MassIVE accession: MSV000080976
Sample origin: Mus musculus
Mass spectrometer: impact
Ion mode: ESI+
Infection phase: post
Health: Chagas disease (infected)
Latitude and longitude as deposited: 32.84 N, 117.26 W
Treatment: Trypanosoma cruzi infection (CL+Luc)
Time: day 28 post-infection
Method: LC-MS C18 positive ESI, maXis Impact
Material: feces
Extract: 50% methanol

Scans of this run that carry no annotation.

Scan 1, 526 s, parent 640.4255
* 89.065:0.053
* 117.095:0.107
* 133.090:0.067
* 157.125:0.052
* 175.136:0.080
* 177.117:0.038
* 233.179:0.056
* 313.201:0.034
* 331.209:0.043
* 371.245:0.034
* 389.252:0.121
* 447.296:0.135
* 448.295:0.039
* 455.282:0.042
* 481.262:0.041
* 505.337:0.083
* 513.319:0.044
* 542.338:0.037
* 563.380:0.089
* 571.357:0.043
* 597.346:0.040
* 621.421:0.059
* 637.414:0.045
* 637.687:0.044
* 637.737:0.042
* 637.933:0.039
* 638.384:0.040
* 640.421:1.000

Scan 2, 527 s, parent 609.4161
* 89.064:0.445
* 99.086:0.233
* 117.095:1.000
* 133.088:0.273
* 175.137:0.534
* 177.114:0.325
* 233.179:0.351
* 313.202:0.290
* 331.209:0.267
* 389.253:0.600
* 407.192:0.230
* 419.263:0.205
* 429.280:0.192
* 447.255:0.223
* 447.291:0.427
* 451.253:0.246
* 463.291:0.200
* 491.320:0.202
* 505.337:0.321
* 535.350:0.199
* 563.377:0.423
* 579.371:0.230
* 606.060:0.632
* 606.395:0.905
* 606.729:0.283

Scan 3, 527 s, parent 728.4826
* 81.036:0.015
* 99.085:0.030
* 115.080:0.018
* 117.059:0.017
* 117.095:0.081
* 157.107:0.016
* 157.126:0.024
* 175.137:0.041
* 186.112:0.014
* 186.128:0.022
* 233.179:0.025
* 313.201:0.018
* 331.213:0.014
* 389.216:0.022
* 389.256:0.023
* 447.266:0.030
* 447.295:0.040
* 505.303:0.027
* 505.339:0.033
* 563.344:0.022
* 564.345:0.014
* 621.386:0.029
* 679.430:0.038
* 699.479:0.030
* 699.981:0.013
* 703.465:0.016
* 703.797:0.017
* 728.484:1.000

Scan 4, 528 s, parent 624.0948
* 89.065:0.348
* 115.080:0.456
* 117.096:1.000
* 133.090:0.306
* 144.080:0.276
* 157.112:0.263
* 157.124:0.320
* 175.135:0.608
* 177.116:0.234
* 186.129:0.253
* 313.200:0.342
* 331.212:0.487
* 375.218:0.240
* 389.250:0.891
* 433.265:0.306
* 437.235:0.452
* 447.297:0.851
* 448.296:0.281
* 495.279:0.446
* 505.338:0.439
* 549.346:0.292
* 553.324:0.381
* 563.381:0.624
* 607.400:0.258
* 611.363:0.614
* 620.739:0.255
* 621.420:0.683
* 622.036:0.526

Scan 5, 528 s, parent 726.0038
* 87.048:0.214
* 99.084:0.255
* 108.092:0.253
* 115.080:0.210
* 117.058:0.462
* 117.095:1.000
* 133.090:0.198
* 157.108:0.239
* 157.127:0.544
* 175.099:0.253
* 175.138:0.921
* 186.127:0.293
* 233.180:0.422
* 331.212:0.359
* 389.217:0.399
* 389.255:0.542
* 447.259:0.457
* 447.293:0.696
* 505.302:0.386
* 505.334:0.396
* 563.340:0.535
* 621.386:0.347
* 679.427:0.545
* 699.485:0.233
* 699.987:0.256
* 703.792:0.233
* 722.486:0.279
* 723.138:0.210

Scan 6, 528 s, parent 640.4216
* 99.084:0.047
* 117.096:0.129
* 133.090:0.046
* 157.127:0.058
* 175.137:0.076
* 177.116:0.040
* 233.180:0.059
* 331.209:0.036
* 389.256:0.088
* 397.234:0.040
* 426.260:0.036
* 447.294:0.136
* 455.275:0.042
* 481.263:0.049
* 484.300:0.053
* 505.341:0.085
* 513.312:0.045
* 539.306:0.057
* 563.380:0.078
* 585.402:0.041
* 621.419:0.046
* 637.400:0.052
* 637.684:0.115
* 637.938:0.070
* 638.183:0.046
* 638.383:0.098
* 638.716:0.095
* 640.421:1.000

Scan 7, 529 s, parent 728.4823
* 99.086:0.017
* 115.079:0.019
* 117.058:0.031
* 117.095:0.056
* 157.108:0.014
* 157.127:0.028
* 175.100:0.012
* 175.136:0.033
* 186.127:0.027
* 233.178:0.022
* 313.202:0.019
* 331.213:0.012
* 371.246:0.013
* 389.219:0.034
* 389.250:0.039
* 447.264:0.027
* 447.296:0.031
* 505.300:0.029
* 505.338:0.026
* 563.345:0.032
* 621.380:0.028
* 679.427:0.030
* 680.427:0.013
* 699.479:0.029
* 699.987:0.018
* 703.459:0.014
* 703.793:0.017
* 728.482:1.000

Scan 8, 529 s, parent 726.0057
* 99.085:0.316
* 115.079:0.245
* 117.058:0.433
* 117.095:0.762
* 157.126:0.369
* 175.104:0.187
* 175.136:1.000
* 186.127:0.343
* 233.178:0.334
* 291.218:0.208
* 313.205:0.229
* 331.211:0.260
* 389.216:0.303
* 389.251:0.584
* 447.262:0.343
* 447.294:0.685
* 505.299:0.499
* 505.339:0.404
* 563.343:0.487
* 621.387:0.322
* 621.424:0.338
* 679.433:0.285
* 699.479:0.369
* 699.986:0.169
* 703.458:0.207
* 703.796:0.210
* 722.497:0.378
* 722.989:0.180

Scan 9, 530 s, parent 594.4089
* 87.049:0.343
* 89.065:0.231
* 99.084:0.220
* 115.079:0.239
* 117.095:0.720
* 133.091:0.469
* 175.137:0.387
* 177.113:0.269
* 233.177:0.258
* 255.162:0.210
* 313.202:0.400
* 331.211:0.361
* 349.188:0.416
* 371.241:0.217
* 389.249:0.690
* 407.231:0.210
* 429.284:0.213
* 447.291:1.000
* 465.273:0.233
* 476.799:0.331
* 505.336:0.527
* 506.331:0.209
* 523.306:0.306
* 563.379:0.314
* 581.352:0.255
* 591.385:0.488
* 591.721:0.369
* 592.383:0.344

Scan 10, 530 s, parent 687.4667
* 87.048:0.323
* 89.065:0.477
* 99.087:0.357
* 115.078:0.459
* 117.095:0.803
* 133.090:1.000
* 157.127:0.398
* 166.094:0.347
* 175.137:0.773
* 177.115:0.505
* 349.186:0.319
* 391.234:0.344
* 393.214:0.316
* 419.263:0.304
* 505.333:0.284
* 521.331:0.312
* 551.336:0.280
* 609.373:0.281
* 629.420:0.440
* 629.749:0.350
* 637.420:0.342
* 681.441:0.391
* 684.450:0.725
* 684.779:0.382
* 684.961:0.409
* 685.215:0.672
* 685.460:0.473
* 685.713:0.336

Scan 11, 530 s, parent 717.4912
* 87.049:0.212
* 89.064:0.310
* 99.085:0.467
* 108.091:0.255
* 115.080:0.220
* 117.059:0.303
* 117.095:1.000
* 133.089:0.278
* 157.127:0.286
* 175.137:0.794
* 177.118:0.182
* 186.122:0.176
* 233.181:0.215
* 371.243:0.180
* 389.221:0.212
* 389.251:0.322
* 447.288:0.357
* 505.302:0.293
* 563.332:0.235
* 621.386:0.400
* 659.416:0.165
* 665.435:0.202
* 679.431:0.300
* 680.428:0.172
* 681.441:0.165
* 714.490:0.731
* 714.985:0.407
* 715.478:0.235

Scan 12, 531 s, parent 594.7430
* 81.037:0.177
* 87.047:0.162
* 89.065:0.295
* 99.084:0.165
* 115.080:0.192
* 117.095:0.737
* 133.090:0.297
* 157.128:0.162
* 175.136:0.586
* 177.118:0.162
* 233.180:0.194
* 313.204:0.222
* 331.211:0.328
* 349.185:0.493
* 371.240:0.243
* 389.252:0.867
* 407.227:0.244
* 447.294:1.000
* 448.304:0.187
* 465.268:0.189
* 505.334:0.705
* 523.310:0.213
* 563.378:0.488
* 581.358:0.182
* 591.384:0.169
* 591.723:0.274
* 592.060:0.222
* 592.383:0.307

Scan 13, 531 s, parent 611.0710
* 87.050:0.040
* 89.065:0.028
* 117.095:0.122
* 133.090:0.050
* 144.082:0.037
* 157.125:0.030
* 175.136:0.065
* 313.200:0.060
* 331.210:0.041
* 382.227:0.029
* 389.254:0.112
* 393.212:0.067
* 411.247:0.047
* 440.269:0.031
* 440.770:0.033
* 447.294:0.133
* 451.256:0.042
* 469.291:0.048
* 487.323:0.029
* 498.315:0.034
* 505.336:0.081
* 506.337:0.027
* 509.292:0.040
* 563.377:0.065
* 564.386:0.030
* 567.334:0.040
* 585.377:0.039
* 611.070:1.000

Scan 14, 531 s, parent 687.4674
* 87.049:0.309
* 89.064:0.367
* 99.085:0.370
* 115.079:0.485
* 117.095:1.000
* 133.091:0.731
* 157.125:0.290
* 175.136:0.801
* 177.117:0.358
* 233.178:0.359
* 389.257:0.251
* 410.253:0.228
* 435.256:0.252
* 447.296:0.399
* 505.333:0.335
* 549.364:0.253
* 621.422:0.250
* 629.413:0.294
* 629.762:0.306
* 630.094:0.250
* 681.444:0.345
* 683.428:0.239
* 684.446:0.395
* 684.790:0.233
* 684.953:0.398
* 685.211:0.530
* 685.466:0.334
* 685.727:0.224

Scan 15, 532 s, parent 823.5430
* 87.049:0.027
* 99.086:0.035
* 115.080:0.023
* 117.095:0.067
* 157.108:0.038
* 157.127:0.035
* 175.138:0.066
* 186.127:0.034
* 215.148:0.021
* 233.179:0.046
* 313.202:0.027
* 331.212:0.020
* 347.169:0.021
* 389.254:0.037
* 405.212:0.025
* 447.295:0.041
* 463.260:0.017
* 505.333:0.039
* 521.293:0.024
* 563.379:0.031
* 579.337:0.027
* 621.420:0.028
* 637.381:0.026
* 695.420:0.036
* 753.460:0.045
* 795.551:0.017
* 811.510:0.025
* 823.542:1.000

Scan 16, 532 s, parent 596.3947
* 87.050:0.051
* 89.064:0.037
* 99.084:0.046
* 115.080:0.032
* 117.096:0.101
* 133.090:0.063
* 175.137:0.076
* 233.176:0.028
* 255.161:0.032
* 313.202:0.044
* 331.207:0.061
* 349.185:0.075
* 371.235:0.029
* 389.252:0.116
* 407.226:0.047
* 418.251:0.033
* 429.284:0.044
* 447.293:0.146
* 476.302:0.046
* 505.332:0.099
* 506.341:0.029
* 523.309:0.042
* 563.375:0.057
* 563.862:0.031
* 581.350:0.057
* 582.356:0.030
* 593.707:0.028
* 596.393:1.000

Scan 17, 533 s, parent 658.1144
* 87.047:0.259
* 89.065:0.312
* 99.085:0.374
* 115.080:0.320
* 117.095:1.000
* 133.089:0.608
* 157.126:0.442
* 175.137:0.416
* 177.117:0.372
* 233.179:0.376
* 305.161:0.273
* 349.187:0.281
* 363.203:0.232
* 389.253:0.361
* 393.214:0.234
* 405.247:0.419
* 435.255:0.240
* 447.297:0.555
* 449.272:0.256
* 463.290:0.255
* 505.331:0.302
* 563.372:0.243
* 565.358:0.328
* 600.080:0.255
* 621.423:0.286
* 654.762:0.650
* 655.101:0.758
* 655.430:0.484

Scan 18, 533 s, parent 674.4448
* 87.048:0.031
* 89.064:0.047
* 99.085:0.031
* 117.095:0.122
* 133.090:0.081
* 157.127:0.041
* 175.137:0.076
* 177.118:0.057
* 233.177:0.031
* 331.211:0.032
* 389.250:0.045
* 419.261:0.035
* 447.289:0.067
* 505.334:0.035
* 549.358:0.032
* 607.404:0.033
* 637.416:0.036
* 641.438:0.035
* 641.940:0.031
* 651.421:0.047
* 670.460:0.077
* 670.958:0.642
* 671.462:0.425
* 671.963:0.115
* 672.400:0.033
* 672.446:0.045
* 672.742:0.037
* 674.442:1.000

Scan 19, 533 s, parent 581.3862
* 87.050:0.029
* 89.063:0.036
* 99.086:0.039
* 115.078:0.027
* 117.096:0.107
* 133.089:0.056
* 157.127:0.041
* 175.136:0.095
* 177.117:0.030
* 255.156:0.026
* 299.143:0.111
* 305.160:0.039
* 313.201:0.050
* 331.212:0.095
* 363.199:0.030
* 371.243:0.052
* 389.255:0.131
* 396.238:0.039
* 421.246:0.059
* 425.265:0.032
* 447.296:0.120
* 454.287:0.062
* 503.317:0.028
* 505.333:0.080
* 537.326:0.048
* 563.377:0.058
* 581.383:1.000

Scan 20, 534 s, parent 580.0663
* 87.049:0.264
* 89.065:0.251
* 99.084:0.434
* 115.080:0.299
* 117.095:0.787
* 133.089:0.424
* 175.136:0.704
* 233.178:0.296
* 299.141:0.702
* 305.159:0.406
* 313.202:0.455
* 331.210:0.526
* 363.199:0.424
* 371.244:0.259
* 389.256:1.000
* 421.244:0.235
* 425.261:0.227
* 425.770:0.259
* 447.291:0.864
* 448.300:0.359
* 454.286:0.275
* 479.284:0.262
* 483.314:0.223
* 505.339:0.783
* 537.326:0.311
* 563.379:0.374
* 576.709:0.283
* 577.048:0.264

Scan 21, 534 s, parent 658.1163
* 87.048:0.386
* 89.064:0.267
* 99.085:0.383
* 115.080:0.300
* 117.095:1.000
* 133.090:0.540
* 157.126:0.379
* 175.137:0.732
* 177.114:0.420
* 233.179:0.572
* 363.205:0.262
* 377.216:0.220
* 389.247:0.334
* 433.275:0.233
* 435.267:0.225
* 447.295:0.529
* 449.277:0.269
* 463.292:0.245
* 491.318:0.294
* 505.329:0.409
* 563.377:0.364
* 621.415:0.223
* 654.401:0.223
* 654.766:0.378
* 655.096:0.586
* 655.390:0.401
* 655.422:0.476
* 655.938:0.236

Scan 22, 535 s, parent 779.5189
* 99.085:0.022
* 103.043:0.021
* 115.079:0.017
* 117.095:0.063
* 157.108:0.024
* 157.127:0.023
* 161.085:0.018
* 175.137:0.052
* 186.127:0.025
* 233.179:0.025
* 313.202:0.019
* 331.212:0.015
* 375.202:0.021
* 389.254:0.034
* 433.244:0.023
* 447.294:0.041
* 489.322:0.016
* 491.287:0.023
* 505.335:0.032
* 549.325:0.023
* 563.378:0.028
* 607.365:0.025
* 621.422:0.018
* 665.413:0.029
* 679.461:0.018
* 723.453:0.028
* 737.495:0.015
* 779.517:1.000

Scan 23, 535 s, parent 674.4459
* 87.049:0.054
* 89.065:0.043
* 99.085:0.036
* 115.079:0.037
* 117.095:0.126
* 133.090:0.081
* 144.082:0.050
* 157.126:0.045
* 175.137:0.091
* 177.116:0.043
* 233.179:0.034
* 313.201:0.051
* 331.209:0.040
* 371.244:0.036
* 389.251:0.076
* 447.291:0.090
* 477.285:0.036
* 505.335:0.071
* 535.335:0.048
* 563.375:0.045
* 583.334:0.033
* 621.419:0.059
* 641.371:0.042
* 670.461:0.043
* 670.961:0.347
* 671.461:0.246
* 671.961:0.098
* 674.442:1.000

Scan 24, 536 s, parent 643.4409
* 89.064:0.442
* 99.084:0.342
* 115.080:0.270
* 117.095:1.000
* 133.090:0.701
* 144.081:0.284
* 157.126:0.298
* 175.136:0.575
* 177.115:0.292
* 233.178:0.371
* 331.209:0.210
* 389.250:0.465
* 433.271:0.235
* 435.254:0.185
* 447.292:0.568
* 463.292:0.211
* 491.313:0.223
* 505.332:0.351
* 607.389:0.237
* 611.357:0.205
* 621.423:0.203
* 623.400:0.259
* 639.393:0.246
* 640.081:0.500
* 640.416:0.823
* 640.754:0.383
* 641.089:0.207
* 641.436:0.209

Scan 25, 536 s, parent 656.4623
* 99.084:0.367
* 117.095:0.909
* 133.089:0.659
* 144.081:0.338
* 157.126:0.327
* 166.094:0.370
* 175.139:0.454
* 177.116:0.505
* 233.177:0.510
* 313.200:0.291
* 331.212:0.363
* 389.252:0.680
* 390.256:0.253
* 426.258:0.324
* 447.293:0.827
* 477.305:0.251
* 481.271:0.314
* 484.294:0.245
* 505.334:0.589
* 539.302:0.281
* 542.339:0.264
* 563.380:0.707
* 597.350:0.283
* 621.420:0.524
* 630.421:0.449
* 654.086:0.312
* 654.422:1.000
* 654.754:0.458

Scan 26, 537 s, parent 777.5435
* 87.048:0.274
* 99.085:0.432
* 103.043:0.263
* 115.080:0.216
* 117.095:1.000
* 157.109:0.334
* 157.127:0.352
* 161.085:0.234
* 175.138:0.858
* 186.128:0.472
* 215.147:0.180
* 233.178:0.462
* 389.251:0.446
* 431.288:0.182
* 433.239:0.254
* 447.294:0.550
* 491.283:0.221
* 505.336:0.435
* 549.335:0.247
* 563.374:0.432
* 607.373:0.379
* 621.414:0.246
* 665.408:0.304
* 679.459:0.213
* 723.452:0.395
* 724.467:0.178
* 737.496:0.193
* 752.491:0.190

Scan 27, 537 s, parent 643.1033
* 87.049:0.286
* 99.084:0.350
* 115.079:0.309
* 117.095:1.000
* 133.090:0.813
* 166.093:0.271
* 175.137:0.579
* 177.116:0.362
* 313.199:0.359
* 331.208:0.256
* 371.243:0.256
* 389.254:0.721
* 390.257:0.228
* 429.284:0.231
* 433.269:0.352
* 437.237:0.300
* 447.294:0.760
* 491.306:0.303
* 505.335:0.626
* 520.329:0.232
* 549.357:0.261
* 553.324:0.297
* 563.378:0.699
* 607.399:0.260
* 611.359:0.476
* 621.414:0.460
* 640.082:0.363
* 640.417:0.574

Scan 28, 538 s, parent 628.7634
* 87.048:0.374
* 99.084:0.248
* 115.079:0.356
* 117.095:1.000
* 133.089:0.627
* 157.127:0.264
* 175.136:0.556
* 233.176:0.271
* 313.200:0.281
* 389.251:0.594
* 391.231:0.284
* 393.211:0.343
* 405.244:0.211
* 419.264:0.262
* 447.294:0.680
* 451.256:0.251
* 505.335:0.458
* 563.380:0.304
* 621.416:0.359
* 622.416:0.214
* 623.401:0.240
* 625.400:0.693
* 625.741:0.694
* 626.075:0.512
* 626.412:0.528
* 626.673:0.271

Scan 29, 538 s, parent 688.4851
* 87.049:0.140
* 89.064:0.133
* 99.084:0.200
* 108.090:0.127
* 115.079:0.187
* 117.095:1.000
* 133.089:0.129
* 157.125:0.331
* 175.136:0.562
* 233.178:0.418
* 291.217:0.158
* 313.202:0.273
* 331.213:0.277
* 371.238:0.186
* 389.251:0.470
* 447.297:0.557
* 448.296:0.189
* 487.328:0.130
* 505.335:0.576
* 506.339:0.151
* 563.374:0.366
* 619.408:0.141
* 621.417:0.228
* 622.419:0.164
* 679.453:0.235
* 684.962:0.207
* 685.215:0.199
* 685.464:0.203

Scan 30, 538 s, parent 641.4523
* 89.063:0.247
* 99.084:0.293
* 115.078:0.287
* 117.094:0.733
* 133.090:0.576
* 144.083:0.225
* 157.127:0.426
* 175.137:0.648
* 177.116:0.330
* 233.179:0.327
* 313.203:0.235
* 331.209:0.262
* 389.253:0.654
* 433.262:0.345
* 437.234:0.441
* 447.295:1.000
* 462.281:0.240
* 491.299:0.235
* 505.335:0.793
* 553.320:0.337
* 563.373:0.514
* 607.391:0.291
* 611.363:0.303
* 615.741:0.280
* 621.422:0.555
* 637.934:0.271
* 639.406:0.432
* 639.748:0.574
